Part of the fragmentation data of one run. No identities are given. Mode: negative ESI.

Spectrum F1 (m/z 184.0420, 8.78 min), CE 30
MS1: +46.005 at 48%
# Product m/z	RelativeIntensity
184.0421	1000
166.0319	89
76.9684	50
182.0263	22
94.9788	17
162.0647	11
111.1105	9

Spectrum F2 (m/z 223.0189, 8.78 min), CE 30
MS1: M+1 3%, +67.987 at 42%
# Product m/z	RelativeIntensity
141.0154	1000
99.0046	43
141.0514	22

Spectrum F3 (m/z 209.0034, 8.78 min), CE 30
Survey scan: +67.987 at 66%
# Product m/z	RelativeIntensity
126.9997	1000
141.0151	210
196.9572	51

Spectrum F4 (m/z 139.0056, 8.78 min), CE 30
# Product m/z	RelativeIntensity
96.9585	1000
139.0048	260
85.1714	43
132.2246	35

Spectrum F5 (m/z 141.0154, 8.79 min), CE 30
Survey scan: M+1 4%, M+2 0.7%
# Product m/z	RelativeIntensity
78.0860	1000
134.8676	917
92.7261	884
90.6631	852

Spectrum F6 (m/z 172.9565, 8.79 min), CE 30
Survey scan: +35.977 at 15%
# Product m/z	RelativeIntensity
154.9459	1000
172.9565	204
76.9685	21

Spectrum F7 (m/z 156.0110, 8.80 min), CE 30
# Product m/z	RelativeIntensity
156.0110	1000
92.0490	490
79.9796	32
78.9717	16

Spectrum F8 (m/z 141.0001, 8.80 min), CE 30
# Product m/z	RelativeIntensity
93.4878	1000
87.3609	958
99.1105	843

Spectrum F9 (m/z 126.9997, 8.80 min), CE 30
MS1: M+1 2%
# Product m/z	RelativeIntensity
126.9037	1000

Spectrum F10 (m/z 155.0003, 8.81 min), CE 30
# Product m/z	RelativeIntensity
72.9917	1000
73.0278	166
113.0593	108
122.1465	100

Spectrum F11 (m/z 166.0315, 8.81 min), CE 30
# Product m/z	RelativeIntensity
131.3761	1000
101.2743	907

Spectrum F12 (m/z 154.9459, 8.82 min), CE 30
# Product m/z	RelativeIntensity
154.9459	1000
72.9916	133
73.0276	15
94.9791	14
115.0034	14
102.0427	12
144.0736	12

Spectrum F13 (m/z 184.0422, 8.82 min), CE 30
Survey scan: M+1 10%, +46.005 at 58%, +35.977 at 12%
# Product m/z	RelativeIntensity
184.0422	1000
166.0317	85
76.9684	59
94.9790	47
182.0260	19
139.8676	10
148.0631	9

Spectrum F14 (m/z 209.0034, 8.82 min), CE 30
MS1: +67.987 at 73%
# Product m/z	RelativeIntensity
126.9997	1000
141.0155	196
99.0042	41
172.9562	41
144.9272	33
84.9890	32

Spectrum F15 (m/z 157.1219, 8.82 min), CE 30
# Product m/z	RelativeIntensity
157.1219	1000
113.9247	797
98.9376	253
75.0073	194
89.0229	50
93.0525	50
113.0962	41
70.9814	21

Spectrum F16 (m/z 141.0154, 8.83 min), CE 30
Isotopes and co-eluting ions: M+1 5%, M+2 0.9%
# Product m/z	RelativeIntensity
82.0555	1000
101.1284	785
78.5238	741

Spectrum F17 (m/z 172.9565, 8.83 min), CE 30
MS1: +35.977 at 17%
# Product m/z	RelativeIntensity
154.9458	1000
172.9565	197
76.9683	21

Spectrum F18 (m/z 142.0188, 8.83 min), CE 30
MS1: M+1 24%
# Product m/z	RelativeIntensity
78.6081	1000

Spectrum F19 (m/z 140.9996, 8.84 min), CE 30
# Product m/z	RelativeIntensity
73.6219	1000
124.8459	863

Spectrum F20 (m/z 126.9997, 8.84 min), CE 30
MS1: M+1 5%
# Product m/z	RelativeIntensity
123.6426	1000
75.0901	948

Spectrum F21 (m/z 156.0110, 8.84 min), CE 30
# Product m/z	RelativeIntensity
156.0110	1000
92.0490	442
79.9796	34
78.9719	27

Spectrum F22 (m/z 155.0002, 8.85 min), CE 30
# Product m/z	RelativeIntensity
72.9916	1000
73.0278	154
143.6234	121

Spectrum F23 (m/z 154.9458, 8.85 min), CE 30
# Product m/z	RelativeIntensity
154.9459	1000
72.9915	112
73.0275	18
137.8881	14
86.1001	14
95.0475	12

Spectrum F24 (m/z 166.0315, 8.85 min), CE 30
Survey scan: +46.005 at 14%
# Product m/z	RelativeIntensity
81.0637	1000
82.6878	980

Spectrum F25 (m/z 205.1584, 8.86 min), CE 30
# Product m/z	RelativeIntensity
205.1586	1000
162.8915	36
203.1162	21
128.8574	16
123.0097	16
145.0012	15
109.9359	15

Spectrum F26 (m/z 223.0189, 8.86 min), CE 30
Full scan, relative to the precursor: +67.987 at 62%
# Product m/z	RelativeIntensity
141.0154	1000
99.0048	49

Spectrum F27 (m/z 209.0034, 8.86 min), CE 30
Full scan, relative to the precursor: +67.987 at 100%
# Product m/z	RelativeIntensity
126.9996	1000
141.0151	185
127.0367	57
166.9821	51
100.1039	39
191.0539	37
204.2416	34

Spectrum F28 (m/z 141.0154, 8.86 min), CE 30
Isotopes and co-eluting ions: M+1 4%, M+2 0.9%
# Product m/z	RelativeIntensity
73.1755	1000
117.0839	936
73.0240	899
75.0427	861
80.4123	826

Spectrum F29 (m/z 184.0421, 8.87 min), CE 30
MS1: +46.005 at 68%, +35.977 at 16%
# Product m/z	RelativeIntensity
184.0421	1000
166.0315	99
76.9684	56
182.0257	39
166.0857	11
128.0631	11
78.9840	10
173.0735	10

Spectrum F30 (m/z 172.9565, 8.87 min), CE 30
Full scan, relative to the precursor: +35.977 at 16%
# Product m/z	RelativeIntensity
154.9459	1000
172.9565	206

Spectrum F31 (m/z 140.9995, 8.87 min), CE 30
# Product m/z	RelativeIntensity
134.6962	1000
126.9327	831
138.6414	816
136.3236	806

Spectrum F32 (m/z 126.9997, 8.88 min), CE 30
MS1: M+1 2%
# Product m/z	RelativeIntensity
123.8840	1000
78.0664	971
77.9857	873

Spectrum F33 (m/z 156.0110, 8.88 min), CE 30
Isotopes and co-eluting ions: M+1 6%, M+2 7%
# Product m/z	RelativeIntensity
156.0109	1000
92.0490	485
79.9794	36
78.9717	18

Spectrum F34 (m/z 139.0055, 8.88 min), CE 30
# Product m/z	RelativeIntensity
96.9585	1000
139.0056	281

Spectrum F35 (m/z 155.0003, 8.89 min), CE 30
# Product m/z	RelativeIntensity
72.9915	1000
115.8393	129

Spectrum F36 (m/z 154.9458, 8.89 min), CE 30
# Product m/z	RelativeIntensity
154.9459	1000
72.9915	116
73.0277	13
123.1555	12

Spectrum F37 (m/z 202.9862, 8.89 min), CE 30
# Product m/z	RelativeIntensity
174.9911	1000
160.9754	480
202.9863	374
132.9807	85
121.0283	43

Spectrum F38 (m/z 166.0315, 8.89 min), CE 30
# Product m/z	RelativeIntensity
101.0756	1000
91.5774	906
74.3696	840

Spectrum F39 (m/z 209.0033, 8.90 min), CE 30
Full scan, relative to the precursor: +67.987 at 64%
# Product m/z	RelativeIntensity
126.9996	1000
141.0160	180
84.9892	62
76.9685	59
166.9827	56
191.0555	41
127.0368	38
99.0043	34
165.8536	33

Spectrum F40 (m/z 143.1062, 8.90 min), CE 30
# Product m/z	RelativeIntensity
143.1059	1000
127.9790	236
108.1307	213

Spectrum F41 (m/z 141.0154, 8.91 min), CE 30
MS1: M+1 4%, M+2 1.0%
# Product m/z	RelativeIntensity
129.0507	1000
105.7957	882
88.8310	863
87.9577	857

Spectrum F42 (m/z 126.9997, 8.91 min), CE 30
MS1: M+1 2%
# Product m/z	RelativeIntensity
99.4929	1000

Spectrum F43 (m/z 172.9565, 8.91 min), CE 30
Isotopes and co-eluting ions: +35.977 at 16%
# Product m/z	RelativeIntensity
154.9458	1000
172.9565	201

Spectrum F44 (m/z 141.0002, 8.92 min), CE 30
# Product m/z	RelativeIntensity
81.5770	1000

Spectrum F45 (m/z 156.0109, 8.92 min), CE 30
# Product m/z	RelativeIntensity
156.0110	1000
92.0490	434
78.9718	32
79.9795	30

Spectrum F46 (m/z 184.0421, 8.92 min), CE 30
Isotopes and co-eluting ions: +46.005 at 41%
# Product m/z	RelativeIntensity
184.0422	1000
166.0315	93
76.9685	45
94.9789	40
182.0278	17

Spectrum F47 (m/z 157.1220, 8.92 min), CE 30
# Product m/z	RelativeIntensity
113.9247	1000
157.1219	976
98.9375	246
75.0071	181
89.0227	56
93.0523	55
113.0956	44

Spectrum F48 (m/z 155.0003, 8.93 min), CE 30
# Product m/z	RelativeIntensity
72.9915	1000
73.0276	132
149.8440	120

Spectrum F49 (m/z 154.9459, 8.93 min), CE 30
# Product m/z	RelativeIntensity
154.9458	1000
72.9915	134
73.0278	24
120.0983	11

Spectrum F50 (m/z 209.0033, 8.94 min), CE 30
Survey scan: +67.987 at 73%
# Product m/z	RelativeIntensity
126.9996	1000
141.0155	201
166.9816	40
127.0358	40
76.9686	38
92.8758	34
99.0054	32

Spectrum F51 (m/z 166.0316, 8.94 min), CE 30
# Product m/z	RelativeIntensity
139.4855	1000
147.8126	963

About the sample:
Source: Homo sapiens
Mass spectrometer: Thermo Q Exactive Plus Orbitrap
Method: CSH, negative mode
Time: time point 6
Material: jejunum lumen supernatant
Sample: factor: Time point 6
Dataset: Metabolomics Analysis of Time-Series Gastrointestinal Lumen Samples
